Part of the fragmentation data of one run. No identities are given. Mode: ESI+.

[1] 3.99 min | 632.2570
strong (>30%): 434.200 435.205 452.211 592.580
medium (5-30%): 137.100 453.224 249.086 207.068 145.057 345.156 120.095 129.112 165.092 299.108

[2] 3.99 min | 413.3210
strong (>30%): 114.095 100.117 378.314 395.296 213.195 225.088 265.231 396.346 239.154 166.128 169.103 300.281 379.306 396.329

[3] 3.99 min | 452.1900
strong (>30%): 187.039 187.047 382.200 131.050 159.042 319.100 175.117 191.066 184.075 204.084
medium (5-30%): 188.047 219.066 140.105 116.071

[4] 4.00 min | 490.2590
strong (>30%): 103.040 133.088 277.158 89.062 124.037 87.052
medium (5-30%): 249.162 177.115 235.130 326.238 136.080 146.061 207.068 239.151

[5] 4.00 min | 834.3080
strong (>30%): 834.307
weak (<5%): 652.062 700.335 803.860 611.181 700.286 249.093 529.147 799.233 821.372 275.062 362.146 494.244 768.376

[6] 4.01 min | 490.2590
strong (>30%): 133.087 249.166 103.043 89.059 191.095 103.035 89.068 207.068
medium (5-30%): 429.158 233.167 116.075 277.168 181.059 70.068

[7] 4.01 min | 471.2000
strong (>30%): 120.082 221.131 176.110 223.110
medium (5-30%): 231.119 249.123 95.096 223.103 211.156 121.092 177.095 214.161 242.155 163.120

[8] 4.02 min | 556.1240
strong (>30%): 358.089 358.105 251.095
medium (5-30%): 359.099 483.225 197.129 454.208 416.221 284.202 313.113 467.703 496.173 398.236 415.230

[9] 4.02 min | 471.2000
strong (>30%): 120.081 221.129 176.112
medium (5-30%): 471.193 231.113 453.204 223.107 413.126 265.090 114.090 284.210 217.084 215.145 269.183

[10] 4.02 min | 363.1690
strong (>30%): 132.082 178.092 246.155 160.076
medium (5-30%): 147.091 110.072 238.106 107.096 264.207 151.108 255.096 99.084 125.067 186.049

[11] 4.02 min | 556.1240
strong (>30%): 358.093 251.088 313.124
medium (5-30%): 538.271 398.253 229.153 261.136 495.180 306.122 359.099 398.202 168.086 394.123 472.218

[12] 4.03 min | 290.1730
strong (>30%): 135.081 107.050
medium (5-30%): 136.086 156.146 91.060 156.137 212.092 231.092 232.116 107.060 97.068 214.111
weak (<5%): 215.132 137.067

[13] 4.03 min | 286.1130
strong (>30%): 103.056 138.092
medium (5-30%): 270.119 107.049 131.048 79.058 139.100 153.019 258.060 147.097 254.133 139.080
weak (<5%): 158.098 225.107

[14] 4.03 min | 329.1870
strong (>30%): 95.087 158.096 155.111 175.122 116.075 116.068 271.093 166.129
medium (5-30%): 155.102 70.065 112.083 137.098 109.103 119.087

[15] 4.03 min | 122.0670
strong (>30%): 106.066 107.073 79.055
medium (5-30%): 77.038 107.047 77.044 107.056 78.040 92.048 120.081 81.068 73.081 120.075 95.046

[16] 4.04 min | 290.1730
strong (>30%): 135.081
medium (5-30%): 107.050 156.140 290.171 120.081 272.170
weak (<5%): 262.064 136.068 121.062 173.109 201.120 160.025 137.087 218.178

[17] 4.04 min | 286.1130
strong (>30%): 103.056 138.093
medium (5-30%): 131.050 270.111 271.119 107.050 226.123 93.074 104.060 79.057
weak (<5%): 256.101 270.126 79.052 254.118

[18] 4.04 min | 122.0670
strong (>30%): 106.067 107.075 79.061
medium (5-30%): 79.054 107.052 120.082 77.038 77.047 108.086 80.055 103.064 81.061 108.077 92.044

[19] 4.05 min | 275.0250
strong (>30%): 217.077 245.072 214.027 242.022 158.038
medium (5-30%): 190.067 246.086 243.029 246.074 194.122 186.032 176.111 187.046
weak (<5%): 247.093

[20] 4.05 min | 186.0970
strong (>30%): 171.105
medium (5-30%): 130.076 170.094 170.101 115.057 129.071 128.066 117.073 184.112 105.072 155.075 116.058 143.071 172.115

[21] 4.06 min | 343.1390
strong (>30%): 86.098 270.149 156.081 271.151 72.082 113.059 252.148
medium (5-30%): 185.164 196.113 130.066 182.098 168.086 169.080 120.089

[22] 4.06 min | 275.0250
strong (>30%): 217.076 245.072
medium (5-30%): 242.022 214.025 190.063 246.079 190.076 158.033 214.039 194.120 218.091
weak (<5%): 142.044 122.094 246.088

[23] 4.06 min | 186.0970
strong (>30%): 171.104
medium (5-30%): 128.062 170.097 129.071 172.107 130.072 143.087 130.078 105.070 156.082 115.053 117.067 91.056 117.057

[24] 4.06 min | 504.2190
strong (>30%): 131.075 271.163 173.098 455.127 217.083 276.143 130.066 331.163 102.054 445.151 91.060 272.184 315.075 342.138

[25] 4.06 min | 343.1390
strong (>30%): 86.096 270.157 130.068 270.143 185.165 196.109 144.078 156.084 326.174 146.064 86.103 169.081 234.127 188.069

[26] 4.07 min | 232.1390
strong (>30%): 162.129 106.066
medium (5-30%): 172.117 158.097 146.094 214.160 151.088 108.082 144.082 107.077 158.107 107.071 174.123 133.058

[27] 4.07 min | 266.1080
strong (>30%): 166.088 148.077
medium (5-30%): 183.105 121.101 158.090 133.065 156.091 202.132 162.095 177.082 94.035 130.052 223.090
weak (<5%): 94.069

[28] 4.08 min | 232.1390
strong (>30%): 162.130 106.066
medium (5-30%): 158.097 108.080 172.115 107.074 151.087 131.080 174.130 161.081 160.113 146.101 132.084 188.150

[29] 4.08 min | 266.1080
strong (>30%): 166.088 148.076
medium (5-30%): 207.074 124.077 223.099 195.089 186.141 109.067 139.096 195.099 209.087 146.109 119.087 204.151

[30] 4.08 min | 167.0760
strong (>30%): 167.075 79.056 81.076 140.050 79.051 139.054
medium (5-30%): 114.047 140.063 91.053 81.068 107.087 91.060 105.067 124.028

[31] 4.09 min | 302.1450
strong (>30%): 244.135 120.085 198.131 131.053 131.044 103.054
medium (5-30%): 149.063 260.164 121.100 198.138 91.055 94.066 137.096 131.058

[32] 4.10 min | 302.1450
strong (>30%): 244.134 198.129 103.057
medium (5-30%): 120.082 131.051 173.111 122.098 146.094 96.088 100.940 172.111 197.078 136.112 194.163

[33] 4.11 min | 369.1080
strong (>30%): 207.068 175.040 236.006
medium (5-30%): 119.046 263.024 147.050 263.011 264.221 185.129 166.091 222.995 351.103 184.139 70.067

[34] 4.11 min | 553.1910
strong (>30%): 536.188 535.215 465.119 535.194
medium (5-30%): 341.045 537.196 482.134 246.119 513.225 310.981 466.213 119.090 286.149 510.240

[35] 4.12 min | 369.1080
strong (>30%): 207.065 175.040 184.138 292.083 221.991
medium (5-30%): 263.021 222.997 112.116 175.052 120.081 135.078 338.137 235.117 222.003

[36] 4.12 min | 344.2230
strong (>30%): 86.097 185.165
medium (5-30%): 72.080 72.086 231.173
weak (<5%): 95.086 132.101 299.217 178.034 286.113 313.174 132.109 130.054 283.057

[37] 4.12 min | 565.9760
strong (>30%): 477.030 432.030 478.035
medium (5-30%): 433.037 390.058 406.061 434.047 450.040 522.029 251.094 407.058 168.072 377.102 548.200

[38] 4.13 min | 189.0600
strong (>30%): 131.048 128.063 160.053 115.054 133.067 146.096 91.053 161.060
medium (5-30%): 152.064 107.048 161.097 107.054 129.069 105.074

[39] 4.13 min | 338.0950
strong (>30%): 160.078 130.068 212.107 257.128
medium (5-30%): 324.109 233.061 130.058 278.169 278.181 320.218 154.072 230.120 156.109 145.052

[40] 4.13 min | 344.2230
strong (>30%): 86.097 185.164 72.081
medium (5-30%): 186.167 132.104
weak (<5%): 274.124 231.162 166.027 87.105 104.114 326.184 231.176 230.888 188.074

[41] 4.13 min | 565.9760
strong (>30%): 477.030 432.033
medium (5-30%): 478.031 433.050 433.031 390.063 479.041 450.057
weak (<5%): 422.046 548.316 478.052 406.046 390.044 391.065

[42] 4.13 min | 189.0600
strong (>30%): 160.055 131.051 128.062 105.071 115.053 107.052 132.054 133.063 146.073
medium (5-30%): 161.060 127.053 159.079 174.067 91.057

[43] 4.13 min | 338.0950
strong (>30%): 278.175 257.134 212.115 160.077 212.103
medium (5-30%): 257.123 324.129 278.107 279.174 120.082 324.108 221.094 298.107 130.061

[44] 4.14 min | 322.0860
strong (>30%): 191.021
medium (5-30%): 163.026 220.047
weak (<5%): 70.065 192.024 234.068 192.036 146.057 208.043 133.061 69.072 162.096 221.049 177.054

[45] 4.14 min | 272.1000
strong (>30%): 124.076 111.043 103.052 103.058 272.102 190.126
medium (5-30%): 159.055 107.048 104.059 257.101 121.097 134.096 111.058 255.153

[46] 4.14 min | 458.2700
strong (>30%): 381.137 399.150 214.115 200.141 214.128 369.133
medium (5-30%): 382.145 169.106 86.096 382.130 245.189 94.069 202.124 370.148

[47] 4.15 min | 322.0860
strong (>30%): 191.021
medium (5-30%): 163.027 220.048 192.032 163.037 305.137 112.085 220.063 167.078 281.129
weak (<5%): 221.096 266.143 208.044 156.071

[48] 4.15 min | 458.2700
strong (>30%): 381.131 399.143
medium (5-30%): 214.121 86.099 214.111 382.131 187.109 228.135 186.128 214.168 215.103 382.149 183.117 397.160

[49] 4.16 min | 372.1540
strong (>30%): 256.134 103.055 224.128 108.086
medium (5-30%): 131.050 107.076 206.129 257.126 298.140 296.162 103.060 120.085 175.105 158.094

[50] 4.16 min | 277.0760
strong (>30%): 121.029 122.033 173.105 121.035 123.039 145.038 135.081 120.083 250.107
medium (5-30%): 214.100 149.056 199.077 260.169 144.057

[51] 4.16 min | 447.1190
strong (>30%): 288.148 144.103 147.053 288.135 373.170 430.168 383.146 154.093 285.101 114.061 84.080 184.133 141.071 143.072

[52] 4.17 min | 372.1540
strong (>30%): 256.129 103.057 131.049 224.133 256.143 145.077
medium (5-30%): 108.080 224.124 108.087 354.213 257.133 105.071 103.050 258.125

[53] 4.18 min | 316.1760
strong (>30%): 270.205 252.196 270.188
medium (5-30%): 174.089 176.145 174.101 184.132 275.062 121.029 158.066 107.084 271.200 248.866 110.068

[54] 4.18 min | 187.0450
strong (>30%): 115.056 172.113 131.051
medium (5-30%): 159.045 91.055 158.098 144.058 141.071 144.066 128.062 116.064 129.074 116.056 172.081

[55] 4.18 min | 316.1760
strong (>30%): 174.093 252.197 110.074 270.188 270.201 120.082
medium (5-30%): 270.211 172.117 270.180 128.048 122.107 211.188 270.106 234.114

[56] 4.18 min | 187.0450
strong (>30%): 115.055 172.107 131.049 144.056 158.096 159.050 115.062
medium (5-30%): 172.116 116.063 146.098 131.084 91.056 145.088 131.071

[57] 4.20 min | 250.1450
strong (>30%): 136.113 168.140
medium (5-30%): 121.090
weak (<5%): 169.142 148.113 137.116 149.080 110.067 193.096 111.091 106.070 147.082 79.057 205.177

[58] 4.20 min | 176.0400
strong (>30%): 104.050 133.052 105.062 161.048
medium (5-30%): 144.046 91.058 132.083 89.039 105.055 160.040 116.058 116.052 117.055 145.053

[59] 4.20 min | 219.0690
strong (>30%): 120.083 117.072 177.070
medium (5-30%): 191.079 143.078 121.089 137.118 102.044 159.116 174.069 186.095 188.108 193.075 118.072

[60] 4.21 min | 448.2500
strong (>30%): 144.103 287.050 287.064 288.109 288.146 145.055 114.055 299.051 270.133
medium (5-30%): 287.125 362.937 127.038 305.127 319.162

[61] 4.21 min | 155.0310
strong (>30%): 128.049 101.040 128.059
medium (5-30%): 77.036 127.060 102.041 75.022 141.072 102.032
weak (<5%): 115.052 102.046 103.057 114.049 114.039

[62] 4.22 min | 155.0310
strong (>30%): 128.056 101.041 128.047 128.068
medium (5-30%): 77.037 101.047 75.023 127.054 72.941 100.032 77.043 103.062 102.033 114.042

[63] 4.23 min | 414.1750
strong (>30%): 120.080 176.107 176.117
medium (5-30%): 414.177 166.087 120.088 221.130 354.167 177.111 169.077 171.116 249.131 86.097 130.065

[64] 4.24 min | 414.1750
strong (>30%): 120.080 176.105 176.116
medium (5-30%): 83.066 221.122 267.144 221.134 121.087 98.106 239.053 167.079 156.079 265.114 162.064

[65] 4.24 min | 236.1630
strong (>30%): 97.065 140.146
medium (5-30%): 84.088 120.086 79.056 109.074 113.945 134.104 119.086 104.053 107.086 121.067 136.046 221.096

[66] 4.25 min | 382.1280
strong (>30%): 203.083
medium (5-30%): 163.064 176.072 172.064 145.051 171.057 263.072 204.093
weak (<5%): 204.082 132.048 85.029 279.073 235.085 324.242

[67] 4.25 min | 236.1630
strong (>30%): 97.066
medium (5-30%): 140.142 134.105 120.084 151.079 125.062 220.113 190.079 79.054 221.117 79.060 109.101 180.106 182.081

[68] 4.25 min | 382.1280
strong (>30%): 203.083 163.063
medium (5-30%): 176.074 172.062 132.045 145.051 263.073 204.082 180.138
weak (<5%): 85.029 235.080 145.061 127.041 156.086

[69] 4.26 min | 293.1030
strong (>30%): 249.140 247.121 247.131 265.135
medium (5-30%): 248.127 234.123 234.114 233.110 210.997 237.142 276.203 232.103 248.117 119.091

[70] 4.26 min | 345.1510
strong (>30%): 144.082 180.082 272.166 130.065
medium (5-30%): 268.137 168.081 310.159 188.068 282.150 328.159 246.113 196.075 172.084 313.058

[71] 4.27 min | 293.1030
strong (>30%): 249.142 265.134 234.123
medium (5-30%): 247.127 247.115 265.143 103.061 237.137 120.085 142.097 233.090 79.060 190.151 108.080

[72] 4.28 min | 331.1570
strong (>30%): 160.077 145.051
medium (5-30%): 128.052 117.057 259.126 109.072 117.062
weak (<5%): 161.080 285.136 130.065 202.089 271.098 204.983 314.091

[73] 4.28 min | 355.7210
strong (>30%): 114.094
medium (5-30%): 70.070 149.031 204.992 253.112 126.077 278.104 148.132 148.124 313.116 323.244 145.072 299.159 128.079

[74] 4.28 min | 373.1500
strong (>30%): 133.062 241.126 133.069
medium (5-30%): 251.069 86.100 206.112 87.059 200.117 81.075 116.035 146.107 149.030 115.082 147.110

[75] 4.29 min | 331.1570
strong (>30%): 160.077 145.052
medium (5-30%): 117.059 128.049 117.054 257.110 161.081 70.064
weak (<5%): 133.101 285.078 130.065 160.120 229.141 273.114

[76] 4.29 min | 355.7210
strong (>30%): 114.093 112.114
medium (5-30%): 100.112 340.261 227.178 204.975 273.095 209.112 156.082 181.077 255.091 138.055 312.267 297.096

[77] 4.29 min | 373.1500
strong (>30%): 133.057 133.067 241.123 87.056 175.123 373.148
medium (5-30%): 313.130 292.161 147.081 229.162 222.122 147.122 132.085 87.065

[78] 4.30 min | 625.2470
strong (>30%): 464.181 257.091
medium (5-30%): 419.146 215.080 470.307 215.102 223.147 401.147 156.079 140.074 216.095 346.205 187.075 492.206

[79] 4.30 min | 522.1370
strong (>30%): 201.035 362.083 201.045 345.080 361.077
medium (5-30%): 492.146 492.171 363.092 345.093 140.050 463.248 345.153 346.088 130.060

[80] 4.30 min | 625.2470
strong (>30%): 257.096 215.081 464.175
medium (5-30%): 479.208 419.149 258.103 346.115 464.200 184.072 480.215 565.210 567.199 497.227 496.277

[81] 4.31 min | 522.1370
strong (>30%): 362.086 201.037 361.074 345.086
medium (5-30%): 492.151 201.050 313.125 492.171 363.097 361.089 493.143 183.114 504.298 140.042

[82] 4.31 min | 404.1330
strong (>30%): 326.130
medium (5-30%): 356.142 386.150 368.145 327.133 297.129 326.148 368.129 297.140 369.140 240.731 387.151 145.053 294.158

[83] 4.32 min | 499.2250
strong (>30%): 130.067 160.078 269.224
medium (5-30%): 234.116 307.106 235.116 177.052 128.052 428.254 174.053 178.062 326.112 482.237 146.059

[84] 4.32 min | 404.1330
strong (>30%): 326.132
medium (5-30%): 327.130 356.141 386.152 297.123 263.073 85.036 356.158 124.086 179.080 242.121 246.158 284.142 259.177

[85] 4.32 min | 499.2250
strong (>30%): 130.067 160.080 307.114
medium (5-30%): 146.062 338.137 269.222 244.109 307.102 234.116 114.095 241.193 286.119 106.068 235.115

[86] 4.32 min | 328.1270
strong (>30%): 204.979 231.135
medium (5-30%): 70.066 264.235 123.079 167.062 98.099 265.193 124.085 130.061 174.103 229.103 228.143 79.055

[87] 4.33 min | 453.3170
strong (>30%): 435.336 336.231 210.150 209.170
medium (5-30%): 209.159 436.340 313.123 100.113 226.192 210.172 326.278 371.088 226.204 211.153

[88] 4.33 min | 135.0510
strong (>30%): 107.050 77.040 91.055
medium (5-30%): 115.064 79.055 120.059 115.051 109.013 105.072 78.040 79.060 106.063
weak (<5%): 106.076 119.089

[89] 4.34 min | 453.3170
strong (>30%): 435.338 209.164 336.230 210.153 226.196
medium (5-30%): 100.112 436.345 436.327 209.179 313.125 408.205 114.094 322.121 326.291

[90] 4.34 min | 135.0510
strong (>30%): 107.050 91.056 77.040
medium (5-30%): 108.054 119.049 77.046 95.048 120.079 117.068 79.053 105.074
weak (<5%): 115.056 94.040 118.063

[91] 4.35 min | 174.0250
strong (>30%): 131.035 159.032 131.044 116.051 89.040
medium (5-30%): 115.043 91.057 103.038 76.033 103.045 115.053 132.044 116.045 142.079

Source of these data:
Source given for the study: cover crops
Preparation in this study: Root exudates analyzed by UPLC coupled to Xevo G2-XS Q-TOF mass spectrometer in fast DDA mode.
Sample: material: root exudate
Project: CoverCrop RootExudates LCMS/MS DDA
